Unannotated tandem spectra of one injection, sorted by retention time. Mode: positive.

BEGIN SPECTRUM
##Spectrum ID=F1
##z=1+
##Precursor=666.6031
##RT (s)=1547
mass	rel. int.
648.370	100
602.343	50
649.213	47
625.653	44
598.131	38
609.430	32
639.436	30
538.463	28
606.180	28
587.504	28
603.177	26
623.382	22
647.777	21
594.612	19
END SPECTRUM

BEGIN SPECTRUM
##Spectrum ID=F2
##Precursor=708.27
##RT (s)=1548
mass	rel. int.
664.022	100
690.326	77
691.303	72
649.321	61
640.106	60
442.297	52
689.794	46
369.890	42
424.513	38
547.424	37
663.139	37
545.924	35
544.016	34
283.080	32
END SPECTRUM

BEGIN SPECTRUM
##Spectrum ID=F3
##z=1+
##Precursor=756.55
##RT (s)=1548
mass	rel. int.
697.504	100
573.438	39
696.478	31
712.165	29
695.271	25
440.071	20
719.891	19
537.401	19
630.521	19
547.416	18
382.010	17
280.133	17
695.864	17
576.324	16
END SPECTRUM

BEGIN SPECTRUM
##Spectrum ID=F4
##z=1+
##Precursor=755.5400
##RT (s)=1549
mass	rel. int.
696.342	100
695.287	24
572.544	15
737.181	10
571.330	5
738.205	4
712.444	4
672.994	4
507.402	3
329.892	3
371.186	3
686.652	2
737.696	2
427.491	2
END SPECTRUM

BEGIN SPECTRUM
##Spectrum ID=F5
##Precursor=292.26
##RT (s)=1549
mass	rel. int.
219.131	100
274.226	49
275.275	15
246.121	13
248.152	7
264.209	6
249.273	6
233.138	6
231.926	5
261.010	5
265.146	4
214.117	4
250.051	4
235.229	4
END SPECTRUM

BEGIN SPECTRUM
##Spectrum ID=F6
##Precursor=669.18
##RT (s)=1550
mass	rel. int.
651.182	100
650.479	78
624.890	72
541.249	32
493.191	31
652.442	24
632.848	23
641.314	23
451.043	22
373.284	21
467.116	19
625.410	18
500.910	17
459.656	17
END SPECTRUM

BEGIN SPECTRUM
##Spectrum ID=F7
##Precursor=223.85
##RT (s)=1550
mass	rel. int.
205.032	100
183.039	67
206.086	64
177.083	24
195.182	20
165.062	20
178.098	17
163.171	16
207.037	16
181.134	15
179.077	14
149.068	13
180.123	11
196.149	11
END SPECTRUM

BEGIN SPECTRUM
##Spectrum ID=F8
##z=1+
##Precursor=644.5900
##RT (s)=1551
mass	rel. int.
627.360	100
626.371	82
615.202	65
365.096	53
601.076	49
632.067	43
436.248	36
527.333	33
584.518	32
359.081	30
387.067	28
492.069	28
396.157	27
599.328	23
END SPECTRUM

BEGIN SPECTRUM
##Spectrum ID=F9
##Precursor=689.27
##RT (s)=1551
mass	rel. int.
671.232	100
644.073	47
645.439	42
672.018	29
643.167	28
517.257	27
359.001	25
621.707	21
333.171	20
633.149	20
670.570	19
377.210	18
569.095	18
310.035	17
END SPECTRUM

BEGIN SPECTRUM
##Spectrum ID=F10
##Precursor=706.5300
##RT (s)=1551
mass	rel. int.
688.327	100
578.253	46
547.099	41
689.206	41
444.232	36
646.096	35
687.721	32
662.351	32
589.506	31
602.142	30
347.862	28
393.109	27
678.453	25
621.559	24
END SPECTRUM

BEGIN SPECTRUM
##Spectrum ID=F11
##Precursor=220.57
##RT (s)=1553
mass	rel. int.
202.028	100
203.056	68
204.178	43
178.138	28
179.102	28
177.122	24
174.025	21
175.967	20
161.994	19
193.084	18
175.128	16
164.144	14
192.189	14
151.110	13
END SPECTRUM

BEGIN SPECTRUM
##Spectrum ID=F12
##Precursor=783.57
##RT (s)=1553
mass	rel. int.
751.453	100
764.825	88
766.355	78
655.261	73
720.783	71
605.301	69
446.074	68
489.085	62
715.121	50
739.464	49
525.293	44
607.617	41
765.729	34
498.281	32
END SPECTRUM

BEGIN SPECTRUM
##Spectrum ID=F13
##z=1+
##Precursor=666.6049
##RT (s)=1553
mass	rel. int.
649.214	100
623.147	50
622.555	34
593.596	28
650.033	25
413.334	22
344.185	19
449.071	17
631.413	17
443.332	17
636.216	16
407.287	15
623.673	15
657.801	14
END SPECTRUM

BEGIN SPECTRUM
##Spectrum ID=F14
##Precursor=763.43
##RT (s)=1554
mass	rel. int.
745.205	100
735.917	44
430.103	43
734.811	42
447.295	33
275.870	30
717.103	28
370.427	26
412.402	26
408.074	26
401.012	24
644.914	23
406.908	23
703.427	21
END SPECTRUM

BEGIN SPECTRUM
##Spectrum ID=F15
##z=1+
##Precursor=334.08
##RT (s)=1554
mass	rel. int.
316.082	100
288.198	28
317.026	27
306.132	24
290.196	24
305.182	22
315.129	22
275.239	17
289.173	16
298.253	15
274.063	14
272.131	12
284.149	10
264.120	8
END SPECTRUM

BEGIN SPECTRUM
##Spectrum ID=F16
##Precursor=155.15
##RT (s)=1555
mass	rel. int.
72.946	100
136.917	39
126.894	15
112.980	13
138.071	9
108.988	8
99.042	7
109.924	5
110.930	4
146.032	3
70.940	2
END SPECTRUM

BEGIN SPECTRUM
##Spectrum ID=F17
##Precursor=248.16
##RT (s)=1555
mass	rel. int.
230.112	100
220.193	24
231.048	23
206.118	22
202.224	19
188.202	19
204.088	18
205.150	17
203.178	14
233.119	12
160.024	10
163.937	9
219.156	9
191.149	9
END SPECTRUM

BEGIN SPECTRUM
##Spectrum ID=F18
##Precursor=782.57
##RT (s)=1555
mass	rel. int.
738.292	100
764.261	80
765.313	44
388.127	31
466.296	31
667.258	30
723.087	29
736.664	28
475.144	26
658.963	25
546.087	23
712.568	23
720.082	22
498.382	22
END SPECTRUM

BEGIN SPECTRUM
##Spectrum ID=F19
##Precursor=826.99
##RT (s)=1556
mass	rel. int.
476.255	100
435.100	95
534.458	86
611.377	69
768.410	59
544.158	55
696.590	52
718.410	51
569.392	49
769.234	40
667.518	39
607.597	39
807.729	33
783.462	33
END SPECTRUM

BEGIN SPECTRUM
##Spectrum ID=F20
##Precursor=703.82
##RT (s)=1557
mass	rel. int.
667.003	100
308.104	81
685.056	67
686.415	67
676.570	67
640.218	59
659.002	58
456.369	57
655.292	55
292.244	50
428.170	48
364.159	47
531.168	45
668.412	44
END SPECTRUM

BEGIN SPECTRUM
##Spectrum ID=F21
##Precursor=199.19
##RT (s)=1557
mass	rel. int.
181.055	100
111.054	32
157.068	28
153.185	27
184.065	19
181.931	16
96.979	15
158.053	14
155.100	13
138.134	12
143.169	12
171.151	10
96.087	9
167.024	9
END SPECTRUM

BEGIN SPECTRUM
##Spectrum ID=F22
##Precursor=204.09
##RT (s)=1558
mass	rel. int.
186.050	100
125.952	83
167.971	42
189.064	14
176.060	10
162.032	8
163.196	7
173.982	7
144.086	7
187.003	7
138.020	5
133.964	5
148.184	3
END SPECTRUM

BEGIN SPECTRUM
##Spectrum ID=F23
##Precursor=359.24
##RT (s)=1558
mass	rel. int.
341.088	100
342.293	38
313.050	22
340.181	20
315.197	19
332.066	18
314.275	15
300.169	13
323.091	12
299.118	12
316.236	12
297.135	11
302.343	10
331.244	10
END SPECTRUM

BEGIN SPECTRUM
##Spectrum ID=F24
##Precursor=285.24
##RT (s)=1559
mass	rel. int.
252.995	100
267.006	31
235.263	12
270.970	12
243.099	7
257.209	6
239.030	5
217.267	5
241.028	5
226.094	4
228.106	4
229.201	4
268.271	3
240.025	3
END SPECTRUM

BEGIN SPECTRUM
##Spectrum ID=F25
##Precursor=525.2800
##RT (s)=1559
mass	rel. int.
525.287	100
507.173	44
508.212	30
482.149	15
481.419	13
465.179	11
480.189	10
495.226	9
332.075	9
463.025	7
497.349	7
488.457	7
457.151	7
317.268	6
END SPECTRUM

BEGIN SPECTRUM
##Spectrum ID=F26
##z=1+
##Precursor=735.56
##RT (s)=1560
mass	rel. int.
499.340	100
699.232	76
673.180	72
717.447	72
691.623	69
678.181	60
690.158	58
310.078	54
436.960	50
612.892	50
422.896	48
630.433	47
694.112	46
705.475	42
END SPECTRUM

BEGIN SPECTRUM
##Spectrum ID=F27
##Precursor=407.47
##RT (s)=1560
mass	rel. int.
389.130	100
390.128	84
363.202	37
361.194	28
349.179	26
334.104	23
371.275	19
364.351	17
379.268	13
361.925	12
204.191	12
280.100	12
372.163	11
377.350	10
END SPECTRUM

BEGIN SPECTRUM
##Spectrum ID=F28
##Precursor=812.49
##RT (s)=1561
mass	rel. int.
754.373	100
793.861	11
464.242	7
775.972	7
608.342	6
755.002	5
569.411	4
630.347	4
393.137	3
540.001	3
513.717	3
774.400	3
695.403	2
434.166	2
END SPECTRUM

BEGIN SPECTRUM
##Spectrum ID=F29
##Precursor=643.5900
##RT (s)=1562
mass	rel. int.
626.240	100
625.252	67
599.225	52
607.161	49
575.338	34
461.295	30
335.164	23
567.023	23
523.246	23
322.271	22
624.614	21
393.344	21
600.010	21
483.376	19
END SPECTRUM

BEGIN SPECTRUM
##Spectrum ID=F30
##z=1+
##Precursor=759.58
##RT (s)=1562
mass	rel. int.
741.037	100
375.236	91
715.296	83
503.220	55
639.409	54
712.808	53
717.971	52
248.245	52
716.006	47
723.042	46
484.030	46
641.428	45
741.555	41
511.746	40
END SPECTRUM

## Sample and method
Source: Ircinia campana
Mass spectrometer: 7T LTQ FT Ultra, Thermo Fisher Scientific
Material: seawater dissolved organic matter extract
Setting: near-shore hard bottom reef
Method: reverse phase LC, positive ESI, FT-ICR
Treatment: inhalant reef water
Title: MetaboLights MTBLS281 - GNPS Sponge exhalent seawater contains a unique chemical profile of dissolved organic matter
Accession: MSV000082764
